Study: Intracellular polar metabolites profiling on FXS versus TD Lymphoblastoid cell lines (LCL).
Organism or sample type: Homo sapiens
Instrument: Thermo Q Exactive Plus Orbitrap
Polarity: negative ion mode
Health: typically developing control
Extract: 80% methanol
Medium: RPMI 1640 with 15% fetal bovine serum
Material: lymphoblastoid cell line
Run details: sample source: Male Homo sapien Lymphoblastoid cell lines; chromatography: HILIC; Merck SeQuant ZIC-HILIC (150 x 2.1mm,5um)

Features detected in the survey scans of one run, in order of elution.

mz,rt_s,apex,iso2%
76.990,877,5.8e4,-
162.030,877,5.5e4,-
199.073,877,4.4e4,-
161.082,879,4.9e4,-
211.073,879,4.4e4,-
183.067,879,4.3e4,-
136.051,880,3.5e5,-
101.060,880,3.3e5,-
131.035,880,3.2e5,-
91.029,880,3.1e5,-
100.984,880,2.9e5,-
138.066,880,9.5e4,-
212.094,880,5.7e4,-
176.057,880,5.7e4,-
159.030,880,4.9e4,-
78.958,882,2.8e5,-
158.081,882,4.2e4,-
162.078,885,6.3e4,-
191.093,885,4.4e4,-
121.040,886,3.5e5,-
123.027,889,3.3e5,-
94.992,890,3.3e5,-
146.060,890,4.2e4,-
131.035,892,2.0e5,-
272.884,893,1.0e5,-
157.116,893,4.7e4,-
192.911,895,8.4e4,-
119.060,896,5.2e4,-
191.093,896,5.1e4,-
196.062,896,4.6e4,-
136.051,898,3.6e5,-
78.958,898,2.7e5,-
74.992,898,2.7e5,-
143.915,898,1.8e5,-
138.066,898,8.3e4,-
165.041,898,5.3e4,-
157.116,898,5.2e4,-
157.129,898,4.9e4,-
121.040,899,4.2e5,-
88.039,899,3.8e5,-
91.039,899,2.9e5,-
74.023,899,2.8e5,-
87.007,899,2.0e5,-
141.030,899,4.4e4,-
135.894,901,9.2e4,-
122.032,902,6.3e4,-
156.894,902,4.6e4,-
114.055,904,4.0e5,-
91.029,905,1.8e5,-
157.116,905,5.1e4,-
172.976,905,4.3e4,-
136.051,907,2.4e5,-
131.035,908,2.7e5,-
195.905,908,2.3e5,-
157.129,909,4.6e4,-
100.984,911,2.8e5,-
74.992,911,2.8e5,-
177.041,911,5.7e4,-
104.024,911,4.8e4,-
218.068,911,4.3e4,-
172.051,911,4.3e4,-
136.051,912,4.2e5,-
88.039,912,3.5e5,-
92.024,912,3.5e5,-
91.029,912,3.4e5,-
131.035,912,3.0e5,-
74.023,912,2.8e5,-
94.003,912,1.0e5,-
135.030,912,7.3e4,-
160.062,912,7.2e4,-
147.030,912,6.2e4,-
135.019,912,6.0e4,-
158.046,912,5.8e4,-
193.073,912,5.8e4,-
146.054,912,5.7e4,-
200.057,912,5.2e4,-
204.089,912,5.1e4,-
75.993,912,5.0e4,-
213.089,912,5.0e4,-
162.078,912,4.9e4,-
210.078,912,4.7e4,-
174.078,912,4.6e4,-
123.027,914,3.5e5,-
112.050,914,1.2e5,-
138.066,914,1.1e5,-
188.057,914,6.9e4,-
157.129,914,5.3e4,-
203.057,914,4.9e4,-
191.093,914,4.8e4,-
162.030,914,4.6e4,-
151.039,915,4.3e4,-
136.051,920,4.1e5,-
131.035,920,4.0e5,-
91.029,920,3.3e5,-
138.066,920,1.0e5,-
191.057,920,9.0e4,-
135.067,920,6.4e4,-
158.035,920,5.6e4,-
200.094,920,5.5e4,-
141.127,920,5.4e4,-
220.084,920,4.8e4,-
80.964,924,2.2e5,-
117.928,926,3.9e5,-
101.060,926,2.8e5,-
138.066,926,8.2e4,-
216.853,926,5.0e4,-
157.129,926,4.7e4,-
136.051,927,3.6e5,-
131.035,927,3.5e5,-
157.116,928,5.3e4,-
78.958,930,2.5e5,-
116.079,930,2.3e5,-
121.040,933,4.6e5,-
92.024,933,4.6e5,-
105.045,933,2.5e5,-
94.003,933,1.7e5,-
146.035,933,1.5e5,-
138.066,933,1.4e5,-
84.019,933,1.1e5,-
134.071,933,9.9e4,-
135.019,933,9.3e4,-
108.056,933,8.7e4,-
147.030,933,8.6e4,-
146.054,933,8.5e4,-
151.062,933,8.5e4,-
137.046,933,8.4e4,-
177.041,933,8.4e4,-
176.057,933,8.0e4,-
204.089,933,7.4e4,-
165.077,933,7.4e4,-
159.030,933,6.9e4,-
126.030,933,6.8e4,-
213.089,933,6.6e4,-
149.035,933,6.6e4,-
183.067,933,6.5e4,-
190.062,933,6.5e4,-
200.094,933,6.3e4,-
141.030,933,6.1e4,-
162.030,933,6.1e4,-
203.093,933,6.0e4,-
164.082,933,5.9e4,-
211.073,933,5.6e4,-
196.062,933,5.5e4,-
230.105,933,5.2e4,-
119.060,933,5.1e4,-
126.019,933,4.8e4,-
97.003,933,4.8e4,-
100.984,934,2.7e5,-
114.055,936,4.1e5,-
91.029,937,3.1e5,-
157.129,937,4.2e4,-
121.040,939,3.6e5,-
157.117,942,4.2e4,-
117.927,943,4.0e5,-
91.029,943,3.5e5,-
92.024,943,3.5e5,-
131.035,943,3.1e5,-
74.992,943,2.4e5,-
210.078,943,7.3e4,-
174.078,943,6.2e4,-
158.035,943,5.4e4,-
191.093,943,5.1e4,-
156.056,943,4.9e4,-
149.035,943,4.3e4,-
135.067,943,4.3e4,-
138.066,945,1.0e5,-
157.116,945,4.8e4,-
132.983,946,5.0e4,-
73.028,947,3.3e5,-
161.913,949,1.0e5,-
93.000,949,4.5e4,-
88.039,950,3.3e5,-
136.891,950,2.6e5,-
157.129,950,4.7e4,-
132.899,950,4.5e4,-
91.029,952,3.5e5,-
136.051,952,3.3e5,-
122.032,955,6.6e4,-
100.984,956,3.0e5,-
138.066,958,7.4e4,-
117.928,959,4.1e5,-
157.116,962,5.6e4,-
199.062,964,4.8e4,-
131.035,965,3.3e5,-
116.079,965,2.2e5,-
102.987,965,5.2e4,-
158.035,965,4.3e4,-
212.094,965,4.3e4,-
74.023,966,2.7e5,-
84.019,966,7.7e4,-
104.024,966,6.7e4,-
135.067,966,6.4e4,-
174.067,966,6.1e4,-
76.003,966,5.6e4,-
157.129,966,5.1e4,-
168.041,966,4.8e4,-
90.932,966,4.5e4,-
100.984,968,3.6e5,-
157.117,968,5.4e4,-
131.035,972,2.7e5,-
